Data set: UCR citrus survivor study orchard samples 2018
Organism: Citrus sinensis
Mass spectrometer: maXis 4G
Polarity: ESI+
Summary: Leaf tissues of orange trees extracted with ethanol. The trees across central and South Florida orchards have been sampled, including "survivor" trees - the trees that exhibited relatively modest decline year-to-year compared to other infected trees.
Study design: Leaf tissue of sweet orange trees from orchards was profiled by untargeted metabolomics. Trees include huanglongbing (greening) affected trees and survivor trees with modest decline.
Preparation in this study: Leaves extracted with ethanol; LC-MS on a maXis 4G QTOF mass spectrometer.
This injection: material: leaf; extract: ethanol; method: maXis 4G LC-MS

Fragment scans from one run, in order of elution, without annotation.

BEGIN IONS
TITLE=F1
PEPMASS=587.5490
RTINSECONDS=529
118.0589 15
123.0830 13
171.0111 11
209.0868 11
223.0996 11
243.1414 11
257.1324 11
316.8589 11
321.9744 14
340.8739 11
358.7811 11
392.9300 11
414.1765 12
454.0600 14
476.8383 13
556.7439 11
585.2857 11
587.5490 100
END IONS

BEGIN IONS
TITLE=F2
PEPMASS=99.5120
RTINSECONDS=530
82.9987 41
87.0062 51
88.0046 38
93.9823 39
97.0130 100
END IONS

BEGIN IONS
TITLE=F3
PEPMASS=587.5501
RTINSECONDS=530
101.0601 16
153.0909 16
163.0734 15
205.0941 14
208.1134 16
243.0670 14
249.1468 16
253.0196 14
255.9458 14
266.9202 19
292.1609 15
300.8976 16
302.9677 14
329.0127 25
417.0101 15
475.8516 15
542.8771 14
587.5521 100
END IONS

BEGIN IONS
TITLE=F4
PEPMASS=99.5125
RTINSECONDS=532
97.0112 100
99.5111 58
END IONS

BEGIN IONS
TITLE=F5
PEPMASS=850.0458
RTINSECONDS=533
98.9836 7
125.0582 11
133.0843 7
169.0934 8
184.0692 13
222.9504 6
245.9348 9
299.9258 23
308.8699 6
316.8281 7
374.8029 6
449.1066 6
498.4838 7
535.8721 6
676.0207 6
808.0029 100
809.0181 10
850.0469 12
END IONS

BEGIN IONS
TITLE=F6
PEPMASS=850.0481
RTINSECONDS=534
154.9975 7
175.0358 7
184.0716 16
228.9091 9
236.9609 8
312.9483 10
368.1955 7
405.0963 7
443.2394 8
510.4088 7
635.9473 8
675.8865 9
678.9860 10
779.8817 7
808.0042 100
809.0020 14
829.7377 8
850.0568 30
END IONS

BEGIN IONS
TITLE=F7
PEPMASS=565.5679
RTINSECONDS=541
165.1678 15
186.9855 15
229.0270 22
262.8574 17
276.9584 19
281.3075 17
282.2818 100
310.3134 26
311.3189 23
352.8705 15
400.7375 15
422.8701 13
423.2287 13
439.2118 13
462.9564 17
467.9835 15
500.9157 15
565.5640 89
END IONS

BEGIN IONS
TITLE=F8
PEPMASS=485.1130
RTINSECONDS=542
85.1032 2
151.0061 2
153.0036 1
153.0646 2
181.1246 2
189.0852 2
224.0703 2
225.0612 2
283.1373 2
304.1094 2
320.9756 2
373.1003 1
374.1013 2
381.2254 2
390.9394 1
421.1872 2
483.2309 2
485.1153 100
END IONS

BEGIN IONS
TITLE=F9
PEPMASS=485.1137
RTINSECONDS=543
95.0817 7
122.9511 7
137.0690 7
160.9593 14
210.8980 7
221.0719 8
242.9403 8
259.1578 12
301.0570 7
305.1548 7
308.8656 7
331.1397 8
337.0959 13
353.2687 7
437.2307 8
446.1981 8
483.2439 8
485.1170 100
END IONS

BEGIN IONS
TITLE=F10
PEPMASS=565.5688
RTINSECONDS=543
80.9470 16
149.0073 20
220.9593 24
251.9559 16
259.0061 16
281.2962 41
282.2817 45
284.2920 15
310.3204 45
311.2913 15
311.3178 15
347.2209 19
357.0412 20
385.2060 18
517.1019 15
526.9336 14
533.4964 14
565.5688 100
END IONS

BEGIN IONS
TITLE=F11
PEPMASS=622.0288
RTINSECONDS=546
161.0580 3
186.9639 3
195.1024 3
208.9693 4
229.9173 3
247.9381 3
257.0375 3
269.9368 5
274.9348 4
314.9417 3
329.9573 3
368.3979 4
419.2296 3
475.9978 4
517.6186 3
540.0081 4
558.0174 5
622.0285 100
END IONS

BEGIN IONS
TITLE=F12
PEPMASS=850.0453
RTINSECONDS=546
82.9453 11
165.9372 8
184.0769 8
236.9616 12
299.9247 8
317.9376 8
357.1530 8
516.7439 8
519.0436 8
541.3226 10
557.8595 10
675.9795 9
693.9793 9
710.8723 10
808.0057 100
809.0068 25
810.9808 8
850.0391 16
END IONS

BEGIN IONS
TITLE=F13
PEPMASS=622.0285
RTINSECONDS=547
149.9486 3
223.9382 3
228.9105 5
243.9396 3
247.9301 4
267.9375 3
285.9510 3
331.1770 3
351.9557 4
359.1165 3
373.4011 3
393.9760 3
421.1026 3
473.9437 3
478.0125 4
540.0102 13
558.0140 6
622.0292 100
END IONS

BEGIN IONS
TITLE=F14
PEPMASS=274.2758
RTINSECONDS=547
77.8775 10
82.9342 14
118.0624 6
149.9648 7
190.8940 9
213.1047 12
214.9248 9
214.9810 19
215.0888 9
232.0302 13
246.8322 9
269.8826 11
274.2780 100
END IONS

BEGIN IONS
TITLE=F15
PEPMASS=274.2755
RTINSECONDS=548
80.9486 8
117.0896 10
188.1225 10
191.1802 14
191.8861 10
192.9114 10
205.9217 8
213.0384 10
224.9172 9
230.2582 12
232.0042 11
239.1173 11
256.2449 10
263.0214 5
274.2756 100
END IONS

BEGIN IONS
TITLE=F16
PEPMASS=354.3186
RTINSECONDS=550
89.0392 18
95.0154 20
109.0283 16
113.0777 18
123.0022 17
123.0402 15
148.0888 15
169.9918 14
186.1047 18
203.1208 14
296.0334 17
309.2809 17
313.2938 18
328.9876 13
331.3023 100
332.3048 24
349.3073 18
352.3574 30
END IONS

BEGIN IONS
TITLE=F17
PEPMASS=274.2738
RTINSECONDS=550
92.0547 76
99.9903 61
118.0359 83
135.0392 57
155.9703 59
157.0160 87
172.9856 80
184.9417 59
190.9864 100
214.9029 50
229.0943 65
232.9284 46
233.0718 83
241.1193 100
250.0573 87
258.8689 91
262.9078 65
END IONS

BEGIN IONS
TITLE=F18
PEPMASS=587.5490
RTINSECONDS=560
137.0963 13
148.0516 14
155.8903 14
201.9264 19
224.9810 13
234.9526 14
259.9825 18
304.2650 31
309.1334 15
319.1577 15
357.9496 18
411.1873 19
484.7478 18
527.7252 13
543.0926 14
548.5176 18
573.1614 14
587.5472 100
END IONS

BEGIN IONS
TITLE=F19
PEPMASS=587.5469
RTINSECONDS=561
132.0375 15
132.9882 11
143.0142 11
178.9928 11
190.9204 11
237.1109 12
255.1610 13
265.0157 11
307.2819 12
311.1480 13
365.9252 11
409.3098 14
476.8673 12
531.1614 11
535.4126 13
539.9648 12
586.0181 21
587.5486 100
END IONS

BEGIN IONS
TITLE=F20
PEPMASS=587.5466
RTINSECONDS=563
123.1160 11
184.8851 8
222.9533 9
225.1146 8
227.0921 9
305.2545 12
371.0680 8
397.2158 9
401.1842 9
405.7714 9
406.0388 8
444.9893 9
488.7801 7
499.1514 7
526.9724 9
559.3670 10
568.9783 8
587.5447 100
END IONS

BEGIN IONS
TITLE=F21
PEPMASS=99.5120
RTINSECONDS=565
79.0001 63
80.0485 33
87.0045 34
88.0035 80
97.0103 100
END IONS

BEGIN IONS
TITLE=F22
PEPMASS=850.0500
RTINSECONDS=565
180.8973 7
184.0717 7
212.9907 6
214.9643 6
245.9374 6
247.9308 10
263.1290 6
278.9020 6
308.3023 6
340.9348 9
447.1676 7
486.7328 8
568.5013 7
677.9747 6
767.8580 7
808.0015 100
809.0089 17
850.0526 15
END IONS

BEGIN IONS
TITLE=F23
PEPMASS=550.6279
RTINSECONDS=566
87.0387 10
95.0087 11
117.9550 9
201.9785 9
219.0508 10
295.9167 9
299.3443 9
355.8005 10
357.2363 9
362.9215 11
404.2482 9
460.7817 14
462.9780 9
508.9912 9
527.9875 14
528.5007 14
542.9117 10
550.6284 100
END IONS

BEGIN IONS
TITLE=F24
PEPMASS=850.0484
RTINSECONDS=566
117.9551 6
165.9546 8
184.0732 22
228.9095 6
245.9377 7
289.9713 7
387.7825 9
431.9495 9
456.4748 8
465.8679 6
471.9646 7
497.7698 7
619.9797 6
654.8162 9
675.9708 9
808.0023 100
809.0084 27
850.0486 25
END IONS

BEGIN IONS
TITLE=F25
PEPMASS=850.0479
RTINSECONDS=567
98.0633 11
115.0670 11
133.0855 17
184.0737 25
227.9294 27
248.9140 11
278.8630 13
299.7532 12
299.9181 17
339.9445 12
366.1331 11
448.8015 11
577.5112 16
607.4409 15
675.9897 19
808.0035 100
809.0113 16
850.0421 47
END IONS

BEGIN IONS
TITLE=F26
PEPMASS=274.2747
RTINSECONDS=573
95.0886 22
114.9558 10
119.9526 12
141.9949 9
169.0881 8
170.9316 5
183.1035 18
197.0775 13
206.9000 12
217.9209 10
226.1818 7
239.8839 4
247.0981 8
255.1295 10
274.2719 100
END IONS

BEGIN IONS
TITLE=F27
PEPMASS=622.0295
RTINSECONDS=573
200.9562 4
215.0605 4
224.9970 4
227.9219 3
229.9227 3
274.1951 4
274.9424 4
288.9335 4
289.9468 6
326.9322 5
332.9666 3
393.9670 4
413.9740 5
476.0077 4
477.9930 6
508.9999 4
540.0059 10
622.0295 100
END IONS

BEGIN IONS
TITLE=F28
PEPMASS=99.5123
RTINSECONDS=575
78.0005 78
79.0002 96
82.0658 47
83.0484 33
88.0056 92
89.0047 69
96.0118 100
97.0102 84
97.0303 96
98.0054 59
END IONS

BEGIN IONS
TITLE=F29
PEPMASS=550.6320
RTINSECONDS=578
80.9487 10
131.0006 10
149.0191 9
173.0072 11
225.0037 9
270.1446 9
271.1238 9
298.3495 23
354.2015 9
358.9171 11
382.0032 10
394.2981 14
400.0858 10
413.1693 10
507.8811 8
527.9911 11
529.4587 11
550.6324 100
END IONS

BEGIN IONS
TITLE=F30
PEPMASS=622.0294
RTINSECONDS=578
109.0205 3
210.1132 5
228.9108 4
229.9195 4
250.9551 4
270.0000 4
315.2456 3
325.1744 4
329.9679 5
415.9757 5
455.9730 3
496.7803 4
539.9990 10
549.9919 3
558.0119 5
564.2796 4
591.1988 3
622.0278 100
END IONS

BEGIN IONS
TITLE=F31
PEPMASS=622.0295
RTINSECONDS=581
120.0235 3
168.9720 3
185.9458 3
229.9227 3
245.9312 4
290.9242 3
311.9540 5
340.9312 3
355.3756 3
373.9658 4
393.9709 3
413.9806 4
476.0038 3
477.9859 5
540.0028 11
558.0199 5
571.1668 3
622.0288 100
END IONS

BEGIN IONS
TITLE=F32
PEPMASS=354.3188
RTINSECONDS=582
99.0628 13
109.1033 12
121.0688 10
123.0799 11
161.0942 13
185.1300 9
251.1189 10
253.0489 18
264.8647 11
297.0745 10
312.0416 11
313.2873 23
313.7785 11
329.2863 11
331.3049 100
332.3044 20
349.3159 12
354.3216 68
END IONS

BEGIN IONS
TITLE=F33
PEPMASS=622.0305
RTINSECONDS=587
148.9675 4
170.9685 5
193.1202 5
243.0396 5
249.9292 6
267.9382 4
268.9868 4
340.3562 4
393.9699 8
413.9774 5
415.9767 4
455.9837 4
460.0673 5
475.9972 7
540.0082 13
541.0149 4
620.3845 5
622.0280 100
END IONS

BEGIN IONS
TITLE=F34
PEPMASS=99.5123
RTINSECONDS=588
77.9978 14
79.0004 32
88.0038 66
89.0011 40
97.0096 100
END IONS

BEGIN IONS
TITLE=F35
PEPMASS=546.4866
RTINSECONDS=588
99.9860 6
109.0328 6
123.0423 6
171.0933 6
209.0101 6
268.2002 7
276.2452 6
286.1071 7
334.2125 7
411.9466 9
418.3107 7
433.3389 6
451.2768 7
486.7098 6
505.2616 7
528.4687 9
529.4835 9
546.4892 100
END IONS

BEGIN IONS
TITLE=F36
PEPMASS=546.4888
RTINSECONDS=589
99.9920 7
117.9596 6
151.1479 7
164.0827 10
208.1042 6
211.9347 6
217.1264 6
266.9917 6
286.1852 6
293.1684 6
433.8156 7
477.7788 6
510.4690 6
511.8843 7
527.9907 9
528.4955 7
544.3586 6
546.4886 100
END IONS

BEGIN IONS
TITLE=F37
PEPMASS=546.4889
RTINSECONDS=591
121.1004 10
137.1336 10
138.0443 6
164.9141 8
177.1328 6
203.1759 6
214.8614 6
221.1863 7
261.2863 6
264.9070 7
298.3491 11
391.1597 7
450.1725 6
484.3241 6
500.4801 9
528.4827 6
530.5215 6
546.4857 100
END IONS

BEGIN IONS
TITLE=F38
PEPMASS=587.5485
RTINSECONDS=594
95.0848 11
111.0797 14
115.0747 11
123.0413 15
128.9521 12
184.8828 10
193.0833 11
268.9348 11
308.0064 12
328.9421 10
344.4246 11
357.1747 11
392.8888 11
455.2136 14
512.9686 12
566.0016 10
569.5359 10
587.5471 100
END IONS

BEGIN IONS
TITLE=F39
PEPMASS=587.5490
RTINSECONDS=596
112.0605 8
121.0629 8
171.0302 7
194.0873 11
224.9881 7
231.1258 8
296.9074 8
310.8146 7
316.7252 7
317.2019 7
353.2457 8
410.9261 8
435.8287 9
463.4931 11
543.6473 9
551.1907 9
569.5073 7
587.5465 100
END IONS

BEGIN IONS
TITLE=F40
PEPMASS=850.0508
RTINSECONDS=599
75.0458 5
97.1046 5
161.0030 5
169.0093 5
184.0794 12
216.9549 5
231.1261 6
243.0742 5
299.9337 7
366.1390 7
491.5116 6
546.4595 6
635.0060 5
757.9235 5
807.9288 5
808.0035 100
809.0004 9
850.0433 19
END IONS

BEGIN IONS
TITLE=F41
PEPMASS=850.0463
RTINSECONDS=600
101.0428 7
124.9963 5
173.0482 5
183.9519 8
184.0729 26
228.9086 6
243.1512 6
260.9176 5
291.9228 8
319.9075 5
329.1589 6
391.1754 5
462.0063 5
476.7633 6
563.9558 7
808.0005 100
808.9989 27
850.0493 24
END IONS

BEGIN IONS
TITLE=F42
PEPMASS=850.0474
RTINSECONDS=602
129.0274 6
184.0718 29
186.0734 7
295.1152 6
329.7992 6
381.9510 6
411.6967 7
465.3197 6
487.3437 6
514.0100 6
523.9644 7
808.0032 100
808.1606 7
809.0098 9
810.0082 11
847.5181 9
847.7224 6
850.0483 27
END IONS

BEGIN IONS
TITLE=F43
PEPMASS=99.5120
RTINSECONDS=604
79.0174 6
79.9941 5
87.0031 8
88.9933 9
97.0094 100
97.9752 8
END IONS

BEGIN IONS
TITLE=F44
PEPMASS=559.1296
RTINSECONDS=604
135.0825 4
165.0974 5
177.0908 4
208.0302 5
209.0748 4
223.0642 8
225.0692 6
282.0570 4
308.9583 4
318.3116 7
327.8681 5
358.0640 4
362.2456 5
363.2782 4
384.2821 6
392.2065 4
435.8194 5
559.1329 100
END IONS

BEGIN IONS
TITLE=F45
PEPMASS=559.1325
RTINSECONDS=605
183.1784 1
209.0344 1
223.0547 2
225.0748 1
227.0408 1
266.9807 1
268.9734 1
287.0082 2
299.0600 2
299.0981 1
312.2946 1
339.0452 1
357.0839 1
372.1061 1
373.0993 3
439.2161 1
529.0067 1
559.1321 100
END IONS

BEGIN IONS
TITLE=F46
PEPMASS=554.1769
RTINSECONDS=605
207.0341 29
223.0647 59
224.0658 19
225.0413 34
266.9999 16
268.0042 10
281.0497 24
297.0800 12
299.0606 39
303.0178 13
355.0650 35
356.0685 19
357.0664 13
371.0992 100
372.1081 33
373.1072 15
551.6293 26
552.6337 10
END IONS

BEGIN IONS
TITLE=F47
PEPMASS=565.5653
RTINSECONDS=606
80.9487 19
102.0327 15
120.9964 15
209.0718 16
228.9745 18
282.2800 100
283.2807 16
284.2979 29
299.3087 18
310.3085 87
388.8285 18
445.6693 16
507.2673 15
514.9932 18
523.2588 23
562.1310 35
563.1292 27
565.5585 44
END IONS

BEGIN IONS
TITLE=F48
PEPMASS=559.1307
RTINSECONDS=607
131.0729 5
183.0337 6
185.1678 6
223.0313 7
283.0527 5
299.1581 6
327.1379 8
360.8484 7
372.1023 10
392.9856 7
405.2698 6
442.7260 9
447.3015 8
471.4362 7
499.9591 6
556.3202 7
557.2857 7
559.1321 100
END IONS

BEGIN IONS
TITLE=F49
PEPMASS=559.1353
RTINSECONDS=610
80.9466 12
137.0951 13
181.0885 23
195.1015 12
210.9458 13
256.1278 15
269.2691 16
282.1382 13
293.1418 12
307.1880 12
318.0491 14
389.6789 18
421.9156 14
431.1963 12
445.2872 15
460.2385 16
503.3907 16
559.1316 100
END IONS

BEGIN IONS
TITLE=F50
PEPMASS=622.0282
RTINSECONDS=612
135.1243 3
165.0020 3
177.0885 3
198.9969 3
230.9755 3
246.9193 3
247.9340 3
290.0037 3
290.9306 3
309.1493 3
349.9789 3
368.4036 3
395.9839 3
475.9886 4
477.9900 7
540.0133 7
618.9513 3
622.0314 100
END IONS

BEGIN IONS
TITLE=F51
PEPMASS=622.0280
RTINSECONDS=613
130.9702 5
137.1052 4
195.0649 5
204.9747 5
227.9278 4
228.0380 4
248.9828 5
254.9335 5
269.0043 6
270.0087 4
373.9664 5
409.2313 4
413.9852 4
477.9806 4
539.9938 4
542.8895 5
578.1424 4
622.0295 100
END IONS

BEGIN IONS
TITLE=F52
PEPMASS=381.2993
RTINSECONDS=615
95.0440 9
137.0596 13
167.1784 10
177.1733 9
184.0370 9
188.0115 7
195.1025 11
226.0572 7
237.1614 9
251.1190 9
255.1210 10
266.8689 10
303.3006 7
322.0484 9
322.1575 10
336.0432 10
338.3437 8
381.3004 100
END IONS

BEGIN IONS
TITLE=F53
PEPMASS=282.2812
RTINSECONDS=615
83.0854 38
88.0756 52
110.0849 65
113.0584 49
136.0468 41
187.0156 49
208.8915 45
209.1886 37
215.0750 51
219.2121 48
223.1249 35
227.1974 51
247.2471 56
251.8997 38
261.0828 54
261.2500 49
265.1043 39
282.2798 100
END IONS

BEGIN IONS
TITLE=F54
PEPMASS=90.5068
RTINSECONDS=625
78.9995 22
79.0166 17
79.9922 7
84.9462 24
88.0065 100
END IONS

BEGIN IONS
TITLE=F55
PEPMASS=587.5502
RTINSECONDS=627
82.9457 10
111.0793 9
129.0542 8
132.9915 8
145.0986 9
180.0726 8
304.8757 11
319.0988 8
326.8575 10
347.7679 9
386.2530 9
417.1991 10
432.1023 8
434.8882 8
435.2214 10
457.2879 9
585.4494 9
587.5535 100
END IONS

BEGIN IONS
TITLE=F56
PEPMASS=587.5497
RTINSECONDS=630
80.9503 16
111.1177 16
121.0614 26
123.0472 22
157.0826 15
187.1498 18
194.9390 18
195.0970 19
236.1022 16
243.9466 17
253.1309 20
263.1322 15
321.1219 15
338.1690 17
381.2997 18
522.2655 16
524.7438 17
587.5469 100
END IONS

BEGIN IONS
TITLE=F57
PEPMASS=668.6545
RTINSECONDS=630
123.0417 16
153.0044 14
184.0751 17
189.9755 13
228.9953 14
237.1134 14
248.9151 14
282.2823 15
300.2913 21
311.2989 30
323.1175 14
337.2044 15
369.3409 14
507.3965 17
603.9195 14
652.5202 18
666.6501 24
668.6528 100
END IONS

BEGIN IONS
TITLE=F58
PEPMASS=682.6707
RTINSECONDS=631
89.0535 23
137.0522 23
138.1399 22
163.0317 16
197.1881 15
247.9323 16
263.2648 23
267.1234 18
268.2668 17
282.2787 57
296.2941 16
310.8969 17
318.3050 19
481.2188 22
593.2943 16
680.6442 31
680.6996 35
682.6758 100
END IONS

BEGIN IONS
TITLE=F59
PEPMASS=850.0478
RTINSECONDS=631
184.0744 13
218.1582 6
225.9400 5
233.9194 7
256.9746 5
299.9260 7
319.9352 9
583.0330 5
614.7880 7
629.4164 6
670.6249 5
675.9748 6
715.5122 6
768.9916 6
775.5164 6
807.9984 100
808.9794 8
850.0596 14
END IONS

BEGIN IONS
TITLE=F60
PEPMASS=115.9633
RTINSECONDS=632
101.0399 12
108.0725 13
110.9556 16
115.9631 100
END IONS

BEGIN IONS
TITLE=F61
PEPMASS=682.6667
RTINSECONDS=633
127.0760 69
234.2129 88
259.1612 71
264.2848 83
297.2998 100
315.7631 88
320.6961 100
324.7882 77
369.1806 71
380.4220 83
402.9207 81
438.4473 98
448.8914 98
496.5020 88
554.2396 71
586.3901 81
680.6558 88
680.6952 77
END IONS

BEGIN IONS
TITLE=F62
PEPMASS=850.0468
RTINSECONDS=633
86.1011 8
182.9678 10
184.0728 32
204.0860 6
227.9256 8
230.9207 6
234.9639 6
245.9327 8
406.7256 7
523.4315 6
675.9757 8
681.4277 8
699.8658 6
807.9266 8
807.9977 100
808.0872 6
808.9931 23
850.0511 13
END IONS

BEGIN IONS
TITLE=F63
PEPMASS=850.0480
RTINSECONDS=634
111.0454 4
125.0012 5
184.0403 8
184.0729 34
187.0759 4
209.1171 5
265.2857 5
275.1582 7
365.1997 4
366.1277 5
391.9548 7
670.6195 5
675.9768 10
763.5112 6
807.9975 100
809.0115 5
847.7170 5
850.0496 16
END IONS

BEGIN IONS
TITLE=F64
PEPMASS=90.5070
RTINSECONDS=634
78.9982 34
88.0046 100
END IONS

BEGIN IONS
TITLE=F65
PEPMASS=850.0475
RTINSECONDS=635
175.9861 8
184.0728 43
199.9946 8
205.1014 7
227.9216 8
228.9123 10
232.0825 8
245.2313 8
245.9337 10
311.1453 8
319.9385 9
330.3528 10
366.1633 8
431.9347 10
540.6475 8
695.9816 7
807.9995 100
847.3854 7
END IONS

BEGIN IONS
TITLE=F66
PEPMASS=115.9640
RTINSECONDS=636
75.0248 5
92.0033 12
92.9474 53
95.0051 9
99.9895 6
102.9526 10
108.9607 7
115.9640 100
END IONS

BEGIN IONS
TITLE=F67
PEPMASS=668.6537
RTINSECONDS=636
90.9691 16
121.0176 18
121.0610 16
140.1049 18
221.0798 16
253.1077 14
264.2681 28
280.2557 19
282.2817 38
293.3001 18
300.2936 19
312.2999 19
339.2313 16
348.9903 14
503.3136 17
666.6390 29
666.6967 15
668.6554 100
END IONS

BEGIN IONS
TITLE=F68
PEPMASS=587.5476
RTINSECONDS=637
82.9469 12
90.9806 17
184.8902 18
207.0258 11
209.0807 13
215.9710 9
248.9398 10
286.1398 13
343.1674 10
367.3014 11
374.1294 10
381.1542 15
488.2458 13
508.6961 10
533.3911 14
540.0847 11
585.2978 16
587.5487 100
END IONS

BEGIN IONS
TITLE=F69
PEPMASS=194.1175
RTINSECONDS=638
109.8960 11
115.9101 9
135.0428 28
135.1161 17
138.0643 8
141.9606 11
152.9480 20
153.9384 13
157.0616 8
166.1257 9
175.0611 14
188.9937 10
194.1184 100
END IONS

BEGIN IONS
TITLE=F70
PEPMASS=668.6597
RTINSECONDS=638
95.0843 29
97.0882 19
153.1651 23
197.0758 22
216.9408 22
223.0950 21
282.2789 40
286.2737 23
290.8246 21
297.3048 20
298.2797 25
311.2958 33
311.9500 24
339.2347 48
507.3963 28
643.6098 20
666.6512 41
668.6579 100
END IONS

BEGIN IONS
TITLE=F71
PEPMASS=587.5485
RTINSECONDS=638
111.0429 10
111.0810 11
143.0713 11
167.1065 11
185.8880 11
191.1101 21
205.0832 10
234.9279 9
277.1400 13
287.0891 15
318.9461 13
379.1281 10
404.8187 9
473.2004 13
484.2632 11
573.4778 10
577.0148 12
587.5470 100
END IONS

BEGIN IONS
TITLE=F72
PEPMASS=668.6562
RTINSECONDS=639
97.1012 22
146.9997 24
164.0820 28
175.1098 19
217.0199 19
270.2785 21
282.2527 18
282.2825 58
300.2906 35
311.2913 34
328.8877 20
397.2167 24
428.7989 19
507.3999 29
508.4153 32
666.4579 22
666.6437 51
668.6589 100
END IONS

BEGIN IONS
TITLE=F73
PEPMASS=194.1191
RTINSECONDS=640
80.9483 5
116.9715 11
135.0447 100
136.0494 12
137.0580 10
151.9533 16
152.9720 16
153.9136 11
END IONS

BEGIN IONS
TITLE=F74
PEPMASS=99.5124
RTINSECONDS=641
78.9993 42
79.9976 9
84.9943 10
88.0049 100
91.0116 12
96.0137 13
97.0086 58
97.0320 16
97.9669 10
98.0072 13
END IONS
